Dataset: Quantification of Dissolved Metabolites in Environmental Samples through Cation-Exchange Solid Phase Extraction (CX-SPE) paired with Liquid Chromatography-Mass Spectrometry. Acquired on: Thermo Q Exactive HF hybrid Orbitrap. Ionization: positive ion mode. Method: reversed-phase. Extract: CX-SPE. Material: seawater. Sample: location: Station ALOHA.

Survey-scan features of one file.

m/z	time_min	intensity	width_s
275.142	4.60	1.7e5	3
182.118	4.60	8.7e4	6
230.085	4.61	3.1e5	4
170.027	4.61	1.7e5	6
385.317	4.62	1.7e5	3
216.102	4.62	1.4e5	4
328.100	4.63	2.0e5	3
197.063	4.63	1.4e5	4
166.123	4.63	1.1e5	4
362.241	4.63	8.7e4	3
187.144	4.65	1.1e5	3
157.122	4.65	8.9e4	4
139.112	4.65	1.2e5	4
165.055	4.65	8.3e4	4
182.129	4.67	1.5e5	4
188.563	4.68	3.6e5	6
180.102	4.68	2.5e5	3
169.977	4.68	1.7e5	366
306.116	4.68	1.5e5	3
161.060	4.68	2.8e5	4
179.070	4.68	7.8e4	5
150.091	4.70	1.3e5	7
210.058	4.70	2.1e5	7
298.144	4.71	1.1e5	4
197.117	4.71	2.2e5	4
170.154	4.71	8.3e4	51
134.071	4.72	1.8e5	3
195.101	4.72	1.3e5	3
197.063	4.73	1.2e5	3
147.044	4.73	1.0e5	4
164.060	4.73	8.4e4	4
149.060	4.74	1.8e5	5
109.102	4.74	1.7e5	5
121.029	4.74	1.3e5	3
332.254	4.74	9.2e4	3
350.082	4.74	1.1e5	3
191.070	4.74	9.5e4	4
188.563	4.76	3.8e5	6
294.206	4.76	7.8e4	5
190.050	4.77	8.6e4	3
148.076	4.77	3.3e5	5
155.107	4.78	1.7e5	7
165.055	4.78	1.3e5	4
166.080	4.78	1.2e5	3
547.333	4.79	1.2e5	3
167.070	4.79	9.1e4	5
138.995	4.79	9.4e4	74
569.315	4.80	2.2e5	4
162.091	4.80	1.6e5	7
143.073	4.80	1.2e5	4
216.159	4.81	3.1e5	3
139.112	4.81	1.0e5	4
157.122	4.81	8.6e4	4
161.060	4.82	2.6e5	4
194.154	4.82	1.9e5	12
134.071	4.82	1.7e5	3
342.080	4.83	4.2e5	2
227.983	4.83	9.6e4	224
266.175	4.83	9.1e4	4
330.079	4.83	8.7e4	3
350.082	4.83	2.5e5	3
224.554	4.83	1.1e5	2
153.091	4.84	3.6e5	4
250.180	4.84	2.1e5	5
206.081	4.84	1.6e5	4
344.095	4.84	8.0e4	3
147.044	4.85	1.4e5	4
163.075	4.85	1.3e5	7
134.090	4.86	3.1e5	1
578.339	4.86	2.0e5	3
107.086	4.87	2.1e5	17
183.111	4.87	1.2e5	2
172.071	4.89	3.0e5	3
226.180	4.90	2.7e5	5
340.260	4.90	1.6e5	3
266.061	4.90	1.2e5	4
222.495	4.90	8.9e4	15
136.103	4.90	3.5e5	4
139.547	4.90	3.1e5	4
237.083	4.90	3.0e5	4
314.175	4.90	8.0e4	7
301.102	4.91	3.2e5	4
148.552	4.91	1.5e5	4
292.092	4.91	1.2e5	4
307.084	4.91	7.9e4	3
122.089	4.91	4.2e5	4
440.170	4.91	2.1e5	3
220.589	4.91	2.1e5	3
200.075	4.91	1.8e5	3
296.052	4.91	1.8e5	4
163.579	4.91	1.8e5	3
137.112	4.91	1.4e5	3
143.066	4.91	1.4e5	3
342.129	4.91	1.2e5	4
132.078	4.91	1.1e5	4
152.071	4.91	9.7e4	4
153.051	4.91	9.1e4	4
151.556	4.92	4.7e5	4
317.075	4.92	1.7e5	4
399.144	4.92	1.4e5	3
123.117	4.92	1.2e5	16
390.033	4.92	1.1e5	5
194.081	4.92	8.7e4	4
300.096	4.92	8.2e4	4
123.097	4.92	8.0e4	4
172.146	4.92	2.3e5	5
130.541	4.92	1.2e5	4
159.041	4.92	1.0e5	4
483.096	4.92	9.6e4	4
150.552	4.93	2.8e5	4
190.058	4.93	9.9e4	11
193.131	4.93	4.2e5	4
288.196	4.93	1.8e5	3
417.307	4.93	1.2e5	2
150.085	4.93	9.0e4	6
169.544	4.94	1.4e5	4
160.030	4.94	1.1e5	37
234.158	4.94	9.3e4	4
326.085	4.94	2.8e5	3
334.201	4.95	1.6e5	4
218.081	4.95	1.3e5	4
250.144	4.95	8.8e4	5
245.095	4.95	8.3e4	5
273.127	4.95	3.4e5	4
250.051	4.95	1.8e5	4
274.201	4.95	1.5e5	3
278.211	4.95	1.2e5	4
300.069	4.95	9.7e4	3
313.141	4.96	1.8e5	4
174.538	4.96	8.5e4	4
302.175	4.96	8.1e4	7
133.065	4.97	1.4e5	5
188.563	4.98	4.1e5	12
298.144	4.98	2.9e5	3
149.060	4.99	3.4e5	5
188.164	4.99	8.5e4	4
178.086	5.00	9.6e4	6
195.065	5.00	2.1e5	4
178.549	5.01	1.1e5	7
181.068	5.02	8.9e4	4
608.385	5.03	2.3e5	3
240.196	5.04	5.0e5	5
469.339	5.04	1.4e5	2
153.110	5.04	8.3e4	5
393.180	5.05	1.4e5	6
174.091	5.05	1.1e5	6
220.097	5.05	8.3e4	4
143.073	5.05	1.2e5	4
354.285	5.06	4.1e5	7
123.081	5.06	8.6e4	5
324.238	5.06	2.6e5	5
329.193	5.08	2.9e5	6
288.196	5.08	2.1e5	5
288.159	5.08	9.0e4	70
278.212	5.09	1.1e5	5
230.081	5.09	1.0e5	3
326.085	5.09	1.0e5	3
164.067	5.09	3.8e5	51
622.365	5.09	1.4e5	3
270.149	5.11	8.5e4	3
195.065	5.11	2.5e5	4
178.550	5.11	1.1e5	4
312.159	5.11	8.3e4	3
342.080	5.12	1.6e5	3
190.050	5.12	8.0e4	4
175.573	5.13	5.0e5	3
189.112	5.13	4.8e5	3
221.060	5.13	4.6e5	3
171.102	5.13	4.1e5	3
309.112	5.13	3.5e5	3
284.058	5.13	1.7e5	3
211.094	5.13	1.1e5	3
180.033	5.13	8.2e4	3
125.096	5.13	2.3e5	3
152.016	5.13	2.2e5	7
241.088	5.13	1.3e5	3
202.050	5.14	1.4e5	3
194.118	5.15	2.1e5	201
213.160	5.15	1.4e5	4
177.091	5.15	1.1e5	5
236.165	5.15	1.1e5	4
469.339	5.15	8.8e4	3
184.170	5.17	3.2e5	34
192.066	5.17	2.9e5	3
210.205	5.17	1.9e5	19
188.563	5.18	4.0e5	5
164.107	5.18	3.8e5	12
153.091	5.18	4.0e5	9
156.102	5.19	1.1e5	4
137.060	5.19	9.6e4	6
344.095	5.20	1.3e5	3
168.138	5.21	2.1e5	5
147.044	5.22	1.2e5	5
324.123	5.23	2.3e5	3
342.116	5.23	8.7e4	3
188.563	5.24	3.8e5	5
231.047	5.24	2.7e5	3
161.565	5.24	1.5e5	3
222.076	5.26	1.1e5	3
167.575	5.26	7.9e4	7
214.180	5.26	3.4e5	12
191.107	5.26	1.4e5	4
111.985	5.26	8.6e4	163
179.107	5.27	5.2e5	4
245.067	5.27	1.8e5	2
183.988	5.27	7.8e4	3
350.082	5.28	4.9e5	3
192.066	5.28	2.0e5	3
147.062	5.28	9.2e4	7
175.075	5.28	8.8e4	5
184.133	5.29	4.8e5	3
202.144	5.29	2.0e5	3
238.180	5.30	1.2e5	4
156.138	5.30	9.2e4	3
288.196	5.31	4.4e5	4
191.070	5.31	9.9e4	4
156.060	5.32	2.3e5	3
188.563	5.33	3.8e5	3
177.091	5.33	2.5e5	6
256.154	5.33	2.2e5	3
248.165	5.33	1.9e5	10
105.034	5.33	1.7e5	3
211.097	5.33	3.9e5	3
165.091	5.33	1.8e5	4
350.082	5.34	4.6e5	3
111.541	5.34	2.0e5	106
209.117	5.34	9.1e4	7
230.139	5.34	1.4e5	4
198.004	5.34	8.6e4	3
451.328	5.34	8.3e4	3
176.554	5.35	2.6e5	11
245.067	5.35	1.9e5	3
344.095	5.35	1.4e5	3
224.554	5.35	1.1e5	3
177.055	5.36	1.8e5	3
228.102	5.36	9.2e4	3
139.112	5.37	1.8e5	4
157.122	5.37	1.5e5	4
342.116	5.37	1.3e5	4
202.180	5.37	1.2e5	3
181.122	5.37	9.3e4	5
152.098	5.37	7.8e4	2
188.563	5.38	4.3e5	3
216.159	5.38	7.8e4	4
302.212	5.39	3.0e5	3
363.238	5.39	1.1e5	3
123.097	5.39	1.1e5	3
162.091	5.40	2.7e5	4
192.102	5.40	8.3e4	3
192.066	5.41	1.4e5	3
213.146	5.41	2.1e5	4
302.115	5.41	2.0e5	3
188.563	5.42	3.8e5	4
174.055	5.43	8.0e4	3
191.164	5.43	3.7e5	4
206.094	5.44	1.7e5	2
236.222	5.44	1.6e5	4
395.216	5.44	1.1e5	3
226.607	5.44	7.8e4	2
418.291	5.44	1.8e5	3
151.075	5.44	9.4e4	4
145.065	5.44	8.7e4	4
344.095	5.45	1.3e5	2
210.113	5.46	8.1e4	4
342.116	5.47	1.6e5	6
266.175	5.47	1.4e5	4
188.128	5.47	2.5e5	4
186.091	5.48	9.1e4	4
200.107	5.49	1.9e5	4
188.563	5.49	4.2e5	4
188.107	5.49	8.7e4	4
244.133	5.50	1.0e5	22
165.044	5.50	8.3e4	3
139.112	5.50	1.3e5	6
185.557	5.51	1.8e5	3
164.070	5.51	9.4e4	4
363.238	5.51	8.4e4	2
197.065	5.51	1.3e5	2
228.138	5.51	1.1e5	60
469.339	5.51	9.5e4	3
329.081	5.51	8.6e4	4
136.022	5.52	3.6e5	5
181.086	5.52	1.0e5	4
246.149	5.52	9.4e4	4
288.196	5.52	9.2e4	6
163.075	5.53	4.4e5	4
175.075	5.53	4.4e5	3
153.091	5.53	2.4e5	9
105.034	5.53	1.6e5	3
147.080	5.53	1.3e5	4
197.063	5.53	1.3e5	3
162.555	5.53	8.0e4	3
161.060	5.54	2.0e5	6
232.154	5.55	1.3e5	63
155.107	5.55	1.2e5	6
188.563	5.55	3.9e5	3
353.124	5.58	1.1e5	2
177.055	5.58	9.1e4	14
266.064	5.58	8.0e4	3
348.217	5.59	8.8e4	5
214.180	5.59	2.9e5	4
264.067	5.59	1.3e5	4
159.080	5.59	8.4e4	3
177.091	5.60	3.3e5	4
308.128	5.60	2.3e5	7
207.065	5.60	1.2e5	4
220.097	5.61	1.8e5	4
213.089	5.62	1.3e5	3
184.003	5.62	1.3e5	262
248.165	5.62	9.2e4	7
170.063	5.62	1.2e5	3
244.227	5.63	3.3e5	4
188.563	5.64	4.2e5	4
315.178	5.65	8.4e4	6
211.079	5.65	2.1e5	5
293.196	5.65	1.2e5	5
202.123	5.66	2.3e5	5
196.048	5.66	4.4e5	26
167.548	5.66	2.5e5	16
274.090	5.66	2.0e5	4
164.107	5.66	1.4e5	11
234.112	5.66	8.9e4	3
228.232	5.66	8.4e4	14
176.554	5.67	3.9e5	14
230.139	5.67	2.2e5	3
380.095	5.67	8.2e4	12
166.086	5.68	9.6e4	5
262.050	5.68	7.9e4	21
209.107	5.68	1.5e5	56
105.034	5.68	1.0e5	4
138.091	5.68	9.0e4	9
466.078	5.69	9.5e4	2
324.217	5.71	8.3e4	4
190.123	5.71	1.7e5	5
468.091	5.71	1.5e5	3
427.064	5.71	1.3e5	3
219.102	5.71	1.3e5	4
205.143	5.72	8.0e4	3
453.344	5.72	3.4e5	3
270.170	5.72	8.5e4	3
189.091	5.73	1.1e5	4
267.141	5.73	9.5e4	3
253.050	5.74	1.9e5	3
391.284	5.75	3.0e5	7
447.347	5.75	1.5e5	2
203.070	5.75	1.3e5	3
312.159	5.77	5.0e5	3
125.038	5.77	1.6e5	233
139.112	5.77	1.4e5	8
346.175	5.77	9.8e4	2
208.097	5.77	8.5e4	3
316.191	5.77	7.8e4	16
124.112	5.78	4.5e5	3
167.126	5.78	2.0e5	7
326.175	5.78	9.4e4	3
188.128	5.78	3.4e5	3
109.065	5.79	1.9e5	5
151.112	5.79	1.6e5	5
207.065	5.80	3.1e5	3
188.563	5.81	5.0e5	5
206.118	5.81	9.9e4	3
213.112	5.81	8.1e4	3
204.066	5.82	8.6e4	3
356.186	5.82	8.3e4	12
310.014	5.83	1.3e5	3
308.016	5.83	1.1e5	3
303.032	5.83	8.2e4	2
261.112	5.83	1.8e5	3
354.239	5.83	1.0e5	3
342.116	5.84	8.8e4	3
369.286	5.84	7.9e4	3
421.093	5.85	1.6e5	3
302.212	5.86	1.9e5	4
189.055	5.86	1.2e5	3
203.107	5.86	9.7e4	3
338.142	5.87	7.8e4	2
176.107	5.88	1.0e5	5
185.027	5.89	8.7e4	2
356.132	5.89	4.5e5	3
264.196	5.90	1.1e5	16
205.122	5.90	1.0e5	3
174.091	5.90	5.1e5	4
188.563	5.90	5.0e5	6
288.217	5.90	1.5e5	2
154.123	5.90	1.3e5	4
282.170	5.90	8.7e4	4
195.084	5.92	1.7e5	5
156.991	5.92	1.6e5	138
284.222	5.92	8.8e4	10
111.021	5.92	4.3e5	150
190.123	5.92	2.6e5	4
294.149	5.92	1.1e5	4
218.157	5.93	1.4e5	70
216.066	5.93	1.2e5	3
178.123	5.94	2.2e5	12
262.180	5.95	1.2e5	6
221.081	5.95	1.6e5	7
162.091	5.96	2.6e5	4
214.180	5.96	8.7e4	6
370.147	5.97	1.9e5	4
